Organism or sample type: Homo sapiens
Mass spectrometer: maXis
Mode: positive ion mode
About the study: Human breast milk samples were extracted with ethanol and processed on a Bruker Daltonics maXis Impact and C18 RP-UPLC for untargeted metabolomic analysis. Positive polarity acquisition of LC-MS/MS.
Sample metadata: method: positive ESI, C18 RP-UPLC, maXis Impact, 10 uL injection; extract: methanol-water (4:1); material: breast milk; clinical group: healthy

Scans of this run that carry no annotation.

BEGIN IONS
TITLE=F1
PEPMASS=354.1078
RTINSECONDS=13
97.030 116
143.021 156
145.035 105
155.019 105
161.028 205
169.033 158
173.028 184
174.043 209
183.050 224
185.030 274
187.046 269
197.028 145
203.039 259
204.044 84
215.040 153
245.051 999
246.052 173
247.051 125
257.051 138
263.060 573
265.057 94
305.072 274
END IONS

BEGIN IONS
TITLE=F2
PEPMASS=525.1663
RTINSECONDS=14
97.028 137
174.044 494
183.050 554
184.052 147
184.071 297
184.094 257
192.057 183
227.037 148
245.050 413
255.073 360
263.062 235
264.076 581
273.078 200
305.072 999
306.076 174
307.070 160
336.095 134
345.100 256
347.079 265
354.110 419
355.106 188
365.095 245
END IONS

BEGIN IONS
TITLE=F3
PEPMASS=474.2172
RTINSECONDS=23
86.097 291
87.117 24
90.057 71
97.029 38
115.035 23
127.041 40
132.074 95
132.102 999
133.105 126
133.133 25
134.041 54
145.051 171
156.085 45
163.060 82
164.064 21
210.102 34
221.020 24
221.040 24
222.035 30
237.082 26
280.088 51
307.036 29
END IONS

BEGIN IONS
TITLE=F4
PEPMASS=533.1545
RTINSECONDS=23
161.027 37
170.997 28
182.033 156
191.037 404
200.044 298
242.057 39
251.058 51
261.028 72
263.060 301
272.065 462
273.027 42
273.067 42
279.039 72
281.070 242
321.049 165
332.082 40
344.083 134
353.091 456
362.096 999
363.058 45
363.096 76
364.092 28
END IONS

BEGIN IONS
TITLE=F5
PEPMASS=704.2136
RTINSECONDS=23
145.049 34
163.059 111
272.064 26
281.070 22
325.112 47
353.090 42
362.095 278
365.105 999
366.108 57
END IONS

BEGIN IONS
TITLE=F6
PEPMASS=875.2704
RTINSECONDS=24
353.091 43
362.096 999
363.099 85
364.093 30
533.155 128
533.658 61
END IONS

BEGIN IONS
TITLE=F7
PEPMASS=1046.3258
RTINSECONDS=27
163.060 41
325.111 36
343.122 43
362.096 999
363.099 60
365.104 196
366.107 24
533.154 388
533.656 183
534.159 64
END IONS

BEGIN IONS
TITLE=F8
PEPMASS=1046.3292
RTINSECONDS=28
163.059 48
325.110 57
343.121 30
362.096 999
363.100 86
365.106 169
533.153 494
533.656 227
534.155 77
END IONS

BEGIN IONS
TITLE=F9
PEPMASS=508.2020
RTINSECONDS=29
103.055 46
120.081 999
121.084 69
131.054 22
149.060 81
163.060 28
166.086 699
167.090 97
182.034 25
191.039 26
365.107 80
END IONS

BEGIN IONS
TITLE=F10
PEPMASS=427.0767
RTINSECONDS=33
124.997 58
130.016 61
158.992 56
170.996 103
177.007 119
179.024 81
185.013 84
189.004 126
191.016 62
194.989 56
195.017 77
200.044 81
201.005 57
219.017 119
237.031 99
255.037 138
261.028 723
262.032 80
279.036 999
280.051 128
321.061 152
377.100 51
END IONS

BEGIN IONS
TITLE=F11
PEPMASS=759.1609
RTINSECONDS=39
190.013 59
261.028 263
279.040 213
280.055 116
297.045 63
314.793 61
321.048 740
322.055 105
325.116 92
365.107 129
417.049 341
423.110 58
435.057 362
435.140 62
436.052 58
437.057 144
483.100 999
484.106 268
485.122 82
554.083 63
603.145 292
723.196 61
END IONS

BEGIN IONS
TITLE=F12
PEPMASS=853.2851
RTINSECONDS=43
186.074 84
204.084 237
205.085 96
205.998 77
340.024 81
344.083 53
362.098 152
365.099 266
381.995 61
394.009 61
435.061 73
438.040 69
489.061 62
511.164 999
512.164 205
512.251 72
513.168 78
524.059 65
571.592 68
590.586 58
620.877 57
END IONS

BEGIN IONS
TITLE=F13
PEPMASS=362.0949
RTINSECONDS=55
97.029 999
109.027 357
110.978 379
131.015 408
146.025 569
149.072 357
162.988 335
170.993 306
176.032 470
191.037 383
195.971 416
219.019 314
232.079 423
235.946 314
247.934 569
261.027 609
275.153 649
279.025 328
296.193 328
305.084 496
344.095 397
353.100 427
END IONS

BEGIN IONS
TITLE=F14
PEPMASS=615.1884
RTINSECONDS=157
149.014 61
182.995 48
250.979 82
251.122 49
257.887 97
301.070 168
329.080 52
337.105 999
338.107 300
355.126 49
357.349 49
371.075 65
373.457 50
390.929 77
394.909 80
404.990 52
449.138 50
505.217 65
534.514 51
596.862 53
END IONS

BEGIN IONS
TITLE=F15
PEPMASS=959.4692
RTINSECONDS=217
171.113 38
183.150 180
189.121 63
211.142 232
284.155 21
286.176 999
287.178 201
288.177 31
385.244 74
787.858 21
858.401 28
858.661 36
858.908 43
859.159 31
END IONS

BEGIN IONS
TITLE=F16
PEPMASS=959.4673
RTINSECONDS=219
86.061 46
143.119 75
171.106 40
183.150 320
184.148 54
189.125 250
211.144 315
241.082 43
286.175 999
287.180 354
288.184 65
302.174 59
385.248 52
579.784 40
765.996 40
826.392 61
830.623 52
858.421 110
858.667 60
858.913 67
887.655 47
888.747 43
END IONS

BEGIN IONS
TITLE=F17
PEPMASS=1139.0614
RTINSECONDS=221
96.923 69
183.148 155
211.144 109
212.143 57
233.167 65
261.158 72
286.175 999
287.182 155
332.203 59
385.248 101
507.371 62
596.794 55
881.430 55
942.946 61
967.465 64
1002.409 57
1033.023 59
1042.502 57
1067.282 63
1067.796 93
1091.771 79
1139.048 136
END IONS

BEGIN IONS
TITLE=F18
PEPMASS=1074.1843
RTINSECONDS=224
86.099 28
183.149 169
189.121 66
197.125 28
211.143 123
212.149 43
244.094 46
252.134 34
284.156 42
286.176 999
287.183 141
385.237 66
757.798 36
775.336 29
846.033 27
902.748 29
940.111 46
940.424 29
978.775 39
979.127 52
979.463 42
980.132 27
END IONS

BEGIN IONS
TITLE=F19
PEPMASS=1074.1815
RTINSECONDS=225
175.065 51
183.147 235
189.123 86
211.144 122
244.094 95
284.164 76
286.176 999
287.176 218
385.251 57
500.308 54
618.536 60
660.328 52
670.623 54
770.828 53
794.669 56
813.045 116
839.884 59
902.060 55
978.789 81
979.133 62
979.492 67
1012.152 78
END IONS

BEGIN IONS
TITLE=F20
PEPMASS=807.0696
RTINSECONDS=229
183.148 208
189.122 62
211.145 169
217.077 63
221.077 48
228.169 52
286.176 999
288.175 58
389.135 49
485.240 44
533.228 51
545.839 46
602.239 58
628.706 51
677.335 50
685.326 51
702.297 47
713.714 52
725.321 44
734.271 44
761.839 50
762.346 49
END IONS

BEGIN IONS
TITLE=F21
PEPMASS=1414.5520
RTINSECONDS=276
183.148 651
185.166 360
211.143 387
213.159 569
226.116 170
310.213 999
311.213 195
354.179 299
395.300 177
423.296 536
424.299 181
426.234 138
453.239 296
552.316 447
553.315 224
862.471 145
1143.652 161
1308.968 150
1361.249 191
1361.511 227
1361.778 264
1414.555 797
END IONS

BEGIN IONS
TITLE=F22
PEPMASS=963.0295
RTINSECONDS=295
169.134 210
171.145 140
173.128 156
183.146 253
197.128 149
198.122 193
211.145 492
226.117 999
226.156 246
227.102 224
228.111 144
240.099 168
243.142 154
327.161 196
422.240 159
440.239 136
453.244 199
459.237 165
511.292 136
716.348 136
776.463 152
946.546 148
END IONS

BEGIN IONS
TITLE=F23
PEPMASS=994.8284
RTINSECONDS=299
115.087 129
136.075 121
169.132 158
183.148 499
198.123 203
211.144 447
217.134 151
226.118 999
245.127 216
323.170 131
327.168 134
339.200 136
340.183 143
354.175 149
410.241 140
436.254 237
453.247 162
470.242 150
578.306 129
624.370 145
629.323 147
716.358 150
END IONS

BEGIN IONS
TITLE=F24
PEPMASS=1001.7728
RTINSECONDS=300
115.087 183
120.080 155
136.075 225
169.132 278
183.149 473
198.122 243
211.144 616
217.136 164
226.119 999
226.153 183
233.128 171
245.128 155
282.180 160
323.172 254
340.165 156
354.177 273
410.237 230
436.252 296
453.248 181
566.332 159
624.373 186
716.362 192
END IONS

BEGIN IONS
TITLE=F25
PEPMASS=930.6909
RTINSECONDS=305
115.087 207
129.104 133
136.077 127
183.150 442
197.129 227
198.125 201
211.145 490
212.144 143
217.132 199
226.119 999
226.154 136
245.132 135
294.180 128
299.205 138
323.172 294
325.187 180
354.174 258
387.189 150
436.251 178
565.306 132
566.328 143
624.368 169
END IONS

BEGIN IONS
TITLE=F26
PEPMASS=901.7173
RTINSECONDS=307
155.118 294
169.133 246
183.149 580
197.126 196
198.123 136
203.122 229
211.144 595
212.141 208
226.118 999
226.150 231
227.120 138
245.125 143
252.105 139
280.164 140
323.168 397
339.201 148
354.178 402
388.161 140
438.303 149
511.285 265
624.371 267
697.362 181
END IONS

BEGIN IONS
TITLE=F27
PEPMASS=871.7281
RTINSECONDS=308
110.068 147
136.074 144
159.089 145
169.097 212
183.147 422
198.124 298
211.142 175
212.141 157
226.119 999
227.111 271
228.131 186
233.127 201
245.124 339
327.166 240
339.201 204
340.194 163
354.180 221
355.181 156
410.236 281
436.253 180
453.241 199
507.221 157
END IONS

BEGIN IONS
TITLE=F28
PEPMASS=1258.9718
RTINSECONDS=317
115.088 290
183.149 210
198.124 184
211.142 411
226.116 999
268.163 326
323.173 309
324.228 239
325.187 223
367.237 220
396.227 220
410.241 280
436.246 317
465.211 252
480.327 189
598.307 211
624.367 202
729.396 226
862.482 204
912.505 301
1143.657 272
1144.638 277
END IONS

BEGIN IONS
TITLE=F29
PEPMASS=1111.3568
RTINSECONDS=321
101.070 147
183.147 373
197.129 180
207.111 199
211.146 257
226.119 999
297.157 150
298.169 131
323.165 191
340.155 127
354.179 185
408.252 175
410.243 155
436.250 294
453.239 159
493.269 150
511.285 132
533.307 126
550.346 125
578.320 132
598.305 131
683.376 179
END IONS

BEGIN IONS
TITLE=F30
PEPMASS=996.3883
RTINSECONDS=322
169.094 152
183.147 869
197.128 197
211.143 726
212.147 161
226.117 999
227.110 212
233.131 197
240.169 146
242.143 136
252.110 184
340.163 159
341.204 150
354.173 148
396.220 137
436.251 252
511.291 154
550.308 143
566.326 139
578.322 140
624.386 148
889.542 140
END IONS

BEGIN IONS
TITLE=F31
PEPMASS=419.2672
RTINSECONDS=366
211.099 178
229.112 181
247.121 635
248.126 52
265.132 999
266.136 117
283.143 98
284.148 24
401.255 29
419.267 35
END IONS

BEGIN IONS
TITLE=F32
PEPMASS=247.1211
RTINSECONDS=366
97.033 114
121.028 98
125.094 117
133.035 122
147.026 77
147.088 86
150.988 75
167.024 87
179.070 144
183.081 80
183.121 87
191.029 80
211.104 432
222.123 96
229.113 435
229.153 75
233.070 110
234.109 93
247.121 999
END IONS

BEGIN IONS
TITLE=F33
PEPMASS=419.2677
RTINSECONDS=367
211.099 102
229.112 133
247.121 541
248.126 84
265.131 999
266.135 85
283.140 59
419.264 43
END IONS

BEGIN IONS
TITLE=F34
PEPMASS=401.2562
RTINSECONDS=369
101.058 47
133.971 44
136.916 44
173.015 37
191.056 38
200.951 42
211.106 95
215.924 41
229.110 257
230.119 40
242.909 37
247.089 40
247.120 476
248.125 125
249.129 46
249.161 85
265.131 999
266.134 45
283.142 57
321.092 43
369.179 43
385.279 45
END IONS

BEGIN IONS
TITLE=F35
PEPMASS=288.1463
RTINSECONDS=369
90.979 80
96.080 63
133.021 58
148.977 53
149.012 52
151.038 46
153.033 45
168.903 46
170.038 67
173.016 60
186.981 61
211.106 57
219.011 45
229.077 87
229.118 177
247.121 623
247.299 48
248.121 47
257.064 47
265.131 999
266.133 159
283.141 230
END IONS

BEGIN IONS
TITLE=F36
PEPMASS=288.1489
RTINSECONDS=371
83.086 63
148.990 58
154.076 54
157.015 74
166.991 61
189.030 60
190.963 55
211.026 54
211.099 123
212.104 139
229.110 416
230.122 54
237.101 57
245.105 70
247.121 875
248.127 128
265.130 999
266.075 68
266.135 302
267.018 57
267.121 57
283.140 211
END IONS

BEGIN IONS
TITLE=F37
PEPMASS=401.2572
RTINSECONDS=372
102.017 74
133.975 64
149.008 66
174.985 63
177.064 83
179.018 72
203.004 103
211.102 119
229.076 122
229.106 250
233.100 72
247.085 79
247.121 700
263.042 66
265.130 999
266.136 95
283.145 174
284.147 91
293.168 64
327.182 119
327.291 75
373.220 70
END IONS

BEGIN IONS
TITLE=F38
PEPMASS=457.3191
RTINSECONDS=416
239.131 137
257.143 242
258.143 31
275.152 999
276.156 108
277.186 58
293.163 429
294.166 69
311.172 65
457.320 23
END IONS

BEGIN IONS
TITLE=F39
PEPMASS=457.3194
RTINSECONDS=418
239.132 186
240.137 22
257.142 213
258.143 52
275.153 999
276.156 134
277.182 67
293.164 378
294.167 73
295.168 26
311.174 71
END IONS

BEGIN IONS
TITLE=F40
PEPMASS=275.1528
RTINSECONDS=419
98.973 14
110.972 15
119.050 14
129.025 15
145.988 13
148.037 15
198.091 15
201.075 15
212.070 17
213.158 19
225.118 13
231.181 16
232.102 14
239.130 241
240.136 42
257.141 249
258.146 31
262.962 13
265.243 13
266.962 15
273.163 15
275.153 999
END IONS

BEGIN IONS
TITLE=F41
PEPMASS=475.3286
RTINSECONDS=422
111.115 24
124.038 31
159.065 24
176.896 30
232.073 33
239.130 144
257.146 167
275.151 999
276.156 76
277.159 48
277.189 29
293.165 369
294.167 79
295.164 26
295.884 25
311.173 41
312.180 29
318.980 33
321.969 24
427.059 28
439.305 27
457.316 45
END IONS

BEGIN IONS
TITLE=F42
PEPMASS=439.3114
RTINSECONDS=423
132.960 30
144.990 32
176.153 34
184.073 33
189.010 29
202.018 37
214.889 29
221.002 31
239.134 124
240.133 42
245.133 30
257.143 152
258.155 31
275.152 999
276.155 103
286.927 28
293.165 482
294.168 83
305.107 36
316.180 35
317.029 31
397.080 31
END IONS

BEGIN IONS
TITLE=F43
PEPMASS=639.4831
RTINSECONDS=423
98.955 47
132.988 47
134.090 48
147.001 43
215.025 52
239.138 66
257.139 153
260.174 40
275.152 999
276.156 73
279.029 44
293.163 265
329.117 40
331.106 42
419.996 44
439.319 73
462.350 43
471.180 49
476.124 41
569.111 45
593.213 61
624.182 68
END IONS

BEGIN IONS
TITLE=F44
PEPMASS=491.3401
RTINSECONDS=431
125.000 82
125.149 52
138.135 60
139.999 59
191.036 96
210.067 70
243.132 54
265.147 222
283.158 472
284.153 155
285.171 122
288.172 77
289.029 53
301.168 999
302.172 72
303.183 257
321.192 54
341.172 62
342.808 59
346.980 60
439.261 55
489.296 82
END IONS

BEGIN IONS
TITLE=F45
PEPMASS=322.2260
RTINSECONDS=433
81.010 52
92.061 51
95.088 44
98.974 78
111.108 44
112.027 140
116.987 50
131.001 70
149.012 319
167.022 248
171.010 43
223.049 388
233.116 40
267.165 382
269.164 49
283.158 57
285.172 227
286.174 59
286.244 87
303.184 999
304.188 225
307.179 57
END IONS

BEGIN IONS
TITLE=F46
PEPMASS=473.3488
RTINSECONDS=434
95.089 92
112.030 142
131.002 117
149.008 103
167.023 166
211.209 104
217.126 263
223.049 759
225.112 85
226.130 97
267.166 114
285.175 416
303.184 999
304.186 106
305.177 81
321.196 159
322.226 496
322.728 181
359.210 604
360.211 169
377.225 246
473.343 238
END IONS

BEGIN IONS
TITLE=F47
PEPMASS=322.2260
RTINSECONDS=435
95.088 104
115.964 63
131.000 300
133.119 65
149.010 164
167.019 93
181.031 70
199.074 56
223.047 196
229.226 85
267.160 330
283.169 71
284.164 59
285.175 286
295.105 82
297.109 64
303.183 999
303.236 58
304.190 107
305.189 69
305.223 58
307.168 69
END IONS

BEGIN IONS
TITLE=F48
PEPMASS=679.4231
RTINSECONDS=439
149.012 142
184.073 277
194.110 69
223.060 73
267.173 84
285.176 145
291.231 73
303.186 999
304.189 164
321.201 314
341.203 268
359.208 408
360.221 162
377.219 182
392.779 86
413.201 72
498.607 75
551.408 81
569.407 218
570.428 95
588.425 90
622.026 88
END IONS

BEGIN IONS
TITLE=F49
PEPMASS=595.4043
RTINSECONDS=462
301.201 34
317.179 852
318.186 60
319.182 41
335.188 999
336.193 155
337.195 25
341.181 23
342.175 22
353.194 28
365.103 23
END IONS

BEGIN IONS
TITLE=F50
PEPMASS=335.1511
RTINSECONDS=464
95.085 104
99.044 124
142.983 101
145.008 133
146.997 139
149.012 156
159.002 131
161.009 124
166.996 216
174.991 149
186.013 136
188.982 102
189.006 126
190.967 137
191.034 120
205.027 161
209.017 115
227.041 134
237.046 138
245.108 111
317.181 999
333.160 136
END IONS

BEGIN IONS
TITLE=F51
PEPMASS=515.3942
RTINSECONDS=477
95.085 61
112.028 134
131.000 89
149.010 138
167.024 136
223.048 608
231.142 482
239.233 118
295.196 117
296.192 74
313.207 212
313.275 193
314.208 46
331.217 999
332.220 145
349.231 110
350.259 614
350.756 122
369.226 52
387.242 433
388.245 133
405.252 283
END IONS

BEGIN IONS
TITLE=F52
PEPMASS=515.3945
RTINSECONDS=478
84.090 91
95.084 87
149.011 267
167.022 166
191.022 115
223.049 970
231.142 428
239.245 238
240.145 101
295.196 175
313.204 440
313.274 236
331.212 999
332.218 153
349.231 188
350.256 652
350.759 196
351.255 132
387.237 403
388.238 171
405.250 255
407.246 87
END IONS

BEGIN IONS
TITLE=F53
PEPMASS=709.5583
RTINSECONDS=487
184.073 111
337.167 21
353.266 399
354.271 69
379.281 999
380.284 209
381.287 35
END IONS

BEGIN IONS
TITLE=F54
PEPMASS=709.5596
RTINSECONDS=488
124.127 27
155.054 27
184.072 246
185.075 56
191.045 28
253.082 30
258.018 31
270.132 34
279.047 28
339.228 27
349.211 30
353.267 380
354.276 66
355.215 34
369.206 72
379.282 999
380.288 183
381.288 39
401.423 27
406.301 29
426.320 28
427.332 42
END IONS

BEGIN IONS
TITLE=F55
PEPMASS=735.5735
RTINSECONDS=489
184.072 341
325.212 21
375.229 30
379.282 999
380.285 235
381.283 54
END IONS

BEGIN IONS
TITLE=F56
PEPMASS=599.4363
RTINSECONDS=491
169.031 26
170.024 24
184.072 30
217.078 23
253.086 21
283.140 31
303.216 30
314.273 27
315.228 24
319.192 278
320.200 117
321.226 43
335.186 38
337.204 999
338.208 290
339.153 23
339.211 47
355.219 177
356.220 41
357.254 36
424.285 33
597.241 22
END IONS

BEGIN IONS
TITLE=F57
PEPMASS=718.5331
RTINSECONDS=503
108.104 75
123.147 95
139.112 80
184.074 810
239.237 71
247.237 70
264.270 72
266.277 71
322.241 75
339.299 121
359.263 72
403.773 75
455.022 89
478.319 92
556.377 75
576.497 67
577.523 999
578.521 513
579.532 142
579.631 72
599.260 93
716.590 176
END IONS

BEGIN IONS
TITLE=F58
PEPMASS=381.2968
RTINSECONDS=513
131.000 408
149.009 204
153.020 232
156.990 155
157.015 308
167.036 324
170.993 377
172.994 183
174.989 571
176.985 430
181.052 230
185.009 855
185.039 150
187.006 339
189.004 999
191.002 312
195.067 207
197.058 176
199.027 463
203.019 622
211.023 178
217.037 216
END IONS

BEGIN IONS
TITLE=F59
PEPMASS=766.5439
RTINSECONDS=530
105.085 73
117.074 96
120.967 74
161.137 77
164.007 370
177.128 96
184.073 999
185.073 101
308.297 79
339.289 390
340.293 98
341.304 177
342.307 129
467.409 78
603.542 225
605.543 77
625.520 501
626.526 310
627.533 805
628.537 307
643.847 73
766.538 166
END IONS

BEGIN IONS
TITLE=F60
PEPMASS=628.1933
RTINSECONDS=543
167.059 122
223.062 256
224.067 92
225.041 131
226.040 87
268.990 72
281.055 179
285.010 290
286.011 169
287.005 96
299.058 636
300.060 118
301.060 140
303.015 77
341.017 67
355.071 999
356.066 310
357.068 283
359.030 278
371.095 124
373.065 85
429.092 68
END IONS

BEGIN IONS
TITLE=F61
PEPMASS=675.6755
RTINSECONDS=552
97.103 36
109.099 36
123.116 37
128.105 39
135.118 40
139.110 57
142.121 45
149.135 39
153.129 40
156.139 53
184.073 999
184.167 66
185.075 87
219.209 39
233.226 38
282.279 55
303.308 174
304.307 38
321.314 191
322.325 41
338.342 872
339.344 164
END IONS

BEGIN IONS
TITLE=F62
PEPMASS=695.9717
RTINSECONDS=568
157.121 282
168.072 290
184.075 366
189.168 300
204.131 351
210.149 279
261.138 366
261.168 290
262.249 999
263.250 290
301.160 376
337.271 300
360.048 322
372.258 337
399.222 304
417.238 384
475.289 872
500.492 380
649.408 622
675.449 376
694.449 467
END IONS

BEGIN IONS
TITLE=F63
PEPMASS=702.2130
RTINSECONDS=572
167.057 120
184.072 999
185.078 87
223.064 434
225.042 169
267.001 82
281.050 189
285.009 214
299.062 593
300.063 113
301.060 81
339.298 141
341.017 136
355.069 683
356.067 223
357.068 223
359.027 553
360.031 99
361.022 104
371.099 109
429.089 189
430.089 90
END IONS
